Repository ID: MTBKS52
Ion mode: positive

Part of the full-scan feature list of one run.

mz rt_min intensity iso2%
167.985 15.10 1.5e1 -
103.955 15.10 1.5e1 -
508.469 15.11 6.0e1 -
529.237 15.11 4.5e1 -
636.616 15.11 4.5e1 -
660.624 15.11 2.9e1 -
558.489 15.11 2.8e1 -
678.664 15.11 2.1e1 -
698.612 15.11 1.7e1 -
611.615 15.11 1.6e1 -
576.534 15.12 5.2e1 -
646.601 15.12 4.4e1 -
101.504 15.12 3.9e1 -
650.640 15.12 3.5e1 -
579.553 15.12 2.5e1 -
528.530 15.12 2.3e1 -
548.507 15.13 6.0e1 -
100.955 15.13 2.4e1 -
566.552 15.14 5.5e1 -
560.504 15.14 5.0e1 -
492.438 15.14 2.9e1 -
470.458 15.14 2.7e1 -
525.506 15.14 2.3e1 -
117.955 15.14 1.9e1 -
497.479 15.14 1.7e1 -
302.960 15.14 1.6e1 -
113.507 15.14 1.6e1 -
526.512 15.15 5.3e1 -
138.974 15.15 3.6e1 -
595.585 15.15 3.5e1 -
633.606 15.15 2.9e1 -
629.573 15.15 1.6e1 -
704.690 15.15 1.4e1 -
564.539 15.15 6.8e1 -
554.551 15.15 5.4e1 -
145.953 15.15 5.0e1 -
618.575 15.15 4.4e1 -
672.629 15.15 3.1e1 -
495.461 15.15 2.7e1 -
494.803 15.15 1.9e1 -
481.440 15.15 1.6e1 -
498.481 15.16 4.1e1 -
577.544 15.16 3.3e1 -
591.552 15.16 2.6e1 -
643.596 15.16 1.9e1 -
542.569 15.16 1.6e1 -
100.959 15.16 1.6e1 -
536.503 15.17 7.3e1 -
568.564 15.17 5.1e1 -
540.537 15.17 4.7e1 -
602.544 15.17 4.1e1 -
535.493 15.17 4.0e1 -
165.985 15.17 3.7e1 -
484.470 15.17 3.5e1 -
541.183 15.17 3.3e1 -
621.598 15.17 2.6e1 -
583.578 15.17 2.2e1 -
511.498 15.18 2.8e1 -
635.615 15.18 2.7e1 -
478.419 15.18 2.6e1 -
603.560 15.18 2.5e1 -
480.437 15.19 3.7e1 -
101.007 15.19 3.5e1 -
453.775 15.19 2.4e1 -
117.959 15.19 2.0e1 -
534.495 15.20 7.2e1 -
550.518 15.20 6.8e1 -
574.528 15.20 5.4e1 -
243.877 15.20 5.3e1 -
515.343 15.20 4.8e1 -
623.601 15.20 2.6e1 -
466.428 15.20 2.6e1 -
527.517 15.20 2.6e1 -
314.270 15.20 2.0e1 -
313.262 15.20 6.3e1 -
115.963 15.20 5.1e1 -
600.524 15.20 3.0e1 -
521.467 15.20 2.8e1 -
649.626 15.20 2.3e1 -
143.065 15.21 3.0e1 -
110.014 15.21 2.5e1 -
499.491 15.21 1.5e1 -
552.533 15.22 5.9e1 -
494.458 15.22 4.8e1 -
492.450 15.22 3.4e1 -
614.539 15.22 3.0e1 -
541.536 15.22 2.6e1 -
101.961 15.22 1.7e1 -
124.959 15.22 1.4e1 -
610.602 15.23 6.2e1 -
554.543 15.23 6.0e1 -
369.289 15.23 4.8e1 -
632.593 15.23 4.6e1 -
662.638 15.23 4.0e1 -
628.567 15.23 3.6e1 -
577.533 15.23 3.2e1 -
114.012 15.23 2.7e1 -
672.617 15.23 2.5e1 -
487.380 15.23 1.4e1 -
188.971 15.23 1.4e1 -
